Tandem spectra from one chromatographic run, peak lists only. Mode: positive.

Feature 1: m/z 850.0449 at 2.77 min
mz,intensity
136.8506,10
168.0358,9
221.0849,26
275.1542,12
330.1005,9
346.1133,9
369.1210,11
381.0984,8
392.8651,8
402.9769,10
403.1485,9
451.7456,10
474.9059,9
507.2315,10
533.9124,9
613.8348,14
620.1057,11
651.7657,11
687.1082,9
691.0219,10
704.0054,9
762.8088,9
787.4423,10
808.0013,100
808.0781,15
809.0036,22
813.1246,10
850.0394,19

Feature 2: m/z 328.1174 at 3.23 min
mz,intensity
86.9712,13
99.0099,10
119.1124,12
137.0577,10
139.0384,16
145.0131,12
165.1059,12
180.0216,13
182.0573,32
182.0886,27
183.0697,13
183.8587,14
184.0070,11
184.0717,12
193.0880,13
210.0550,49
210.0897,46
211.0607,13
211.0911,16
212.1036,23
219.1732,16
222.0609,12
236.0637,20
238.0839,100
239.0895,26
282.0789,42
285.1415,12
310.1266,22

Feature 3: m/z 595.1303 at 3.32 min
mz,intensity
132.9669,10
172.0591,12
227.2633,13
244.1319,16
263.0692,13
272.0895,12
305.9380,10
309.2747,14
314.1250,11
314.1990,16
315.0841,8
316.6917,12
316.9268,10
317.0461,100
317.1765,12
317.2013,12
318.0406,32
319.0372,12
319.1125,8
320.0934,9
323.0450,12
331.1198,13
335.0417,9
353.0152,12
434.9616,11
516.0356,11
552.2197,10
560.2603,9

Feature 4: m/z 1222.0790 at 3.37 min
mz,intensity
135.0034,12
141.0404,10
208.0119,13
268.0842,11
279.0968,15
297.0947,10
300.3449,11
301.0704,100
301.1272,13
301.1724,12
302.0733,31
302.1100,23
302.3326,13
303.0795,15
304.1743,9
323.0541,17
323.7601,11
354.1517,9
534.0779,12
632.9984,10
735.3021,9
822.9667,9
906.0222,11
961.9325,9
965.2957,9
999.2183,9
1032.5128,12
1173.7269,12

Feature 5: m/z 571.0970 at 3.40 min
mz,intensity
140.0648,12
145.0994,9
149.0047,8
176.9726,9
208.0203,8
210.1246,9
236.7863,7
255.8139,7
287.1670,8
293.0132,20
293.0891,9
300.1143,9
301.0726,100
301.1351,6
301.1656,6
302.0746,27
303.0652,7
314.9961,10
387.0164,6
388.0222,6
394.8419,6
405.0230,8
408.8406,11
424.9825,7
442.4692,8
468.9167,7
472.9416,9
479.9841,7

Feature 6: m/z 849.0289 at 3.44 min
mz,intensity
271.0320,9
271.0643,5
293.0154,27
295.0161,6
296.0096,5
301.0609,5
307.1670,6
308.9869,100
309.9898,12
310.9840,15
311.2498,4
311.9833,8
314.9919,6
316.9967,5
474.0403,4
528.0495,5
534.0139,4
579.0033,23
581.0142,5
583.0933,5
585.0005,4
597.0187,10
598.0065,4
606.9889,5
677.9528,5
748.4870,5
807.9937,13
809.0192,5

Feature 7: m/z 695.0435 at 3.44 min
mz,intensity
126.0471,9
156.0137,9
157.0081,13
224.8813,7
270.9956,7
271.0317,100
272.0373,24
272.0649,9
273.0323,13
273.7910,7
293.0178,15
315.0115,9
364.8828,10
425.0254,12
430.2402,11
500.5385,8
563.1630,8
579.0070,24
579.2211,10
580.0042,23
581.0011,9
587.0410,10
594.0020,11
594.9957,9
597.0130,25
600.0223,7
601.0236,10
612.9984,10

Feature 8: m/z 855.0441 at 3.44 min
mz,intensity
156.0133,10
189.9135,9
292.8170,11
293.0143,70
294.0190,21
295.0123,11
308.9868,29
310.9796,22
313.1396,8
314.9956,100
315.0579,10
315.9988,30
316.9894,9
456.0236,9
528.0267,11
565.0185,14
579.0049,11
580.0028,11
583.0234,9
597.0114,18
600.9700,10
606.9913,15
616.9718,12
619.0032,27
638.0101,9
645.0239,9
766.9328,9
785.0294,9

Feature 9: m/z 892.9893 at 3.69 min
mz,intensity
109.0480,11
156.0097,23
285.0182,100
287.0163,16
307.0020,100
307.0615,10
308.0024,23
309.0021,24
328.9851,79
331.0655,11
331.8799,10
360.9845,13
377.0127,15
483.9857,10
485.7454,14
542.9440,11
606.9808,43
608.9795,28
610.9712,22
624.9932,69
625.9976,16
626.8763,12
626.9898,39
628.0001,19
628.9769,19
629.9902,17
646.9741,15
648.9756,17

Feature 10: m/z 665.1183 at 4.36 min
mz,intensity
140.0787,11
156.0206,17
241.1065,11
278.2658,11
311.0795,21
312.0847,16
313.0688,14
333.0611,27
336.0794,12
341.2302,11
342.0827,11
349.0299,22
350.0259,13
353.0748,12
355.0455,100
355.2821,14
356.0491,30
357.0421,11
367.0362,15
368.0370,12
369.0435,13
385.0600,27
386.1014,18
409.0291,14
459.0931,11
533.1820,12
543.9911,11
659.0905,16

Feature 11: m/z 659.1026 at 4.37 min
mz,intensity
156.0032,8
175.0208,13
311.0797,13
333.0635,25
334.0616,16
343.9125,9
347.2162,7
349.0369,100
349.9143,8
350.0369,33
352.1602,9
353.1533,8
368.0408,14
385.0006,9
385.0478,7
386.0584,8
390.0527,9
415.0860,10
450.9979,8
462.1094,10
495.2726,8
523.2541,11
526.0179,7
526.1046,7
558.9762,10
567.0798,9
605.0257,8
639.3004,8

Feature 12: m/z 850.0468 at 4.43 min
mz,intensity
129.0488,13
256.9851,13
291.2506,12
306.2928,10
311.0672,13
333.0591,31
334.0619,11
355.0724,12
387.1765,10
391.9869,12
458.5525,14
488.8787,12
491.9647,10
505.3618,11
517.1787,10
533.0032,9
536.0273,9
537.2684,11
554.9511,12
563.1766,15
637.9995,10
708.8133,10
716.2581,13
719.1713,10
807.9987,100
809.0048,23
809.9928,12
810.0324,12

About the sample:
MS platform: maXis
Preparation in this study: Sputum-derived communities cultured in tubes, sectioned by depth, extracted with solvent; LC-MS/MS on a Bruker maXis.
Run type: standard
Title: 3D WinCF Tubes
Tags: cystic fibrosis
MassIVE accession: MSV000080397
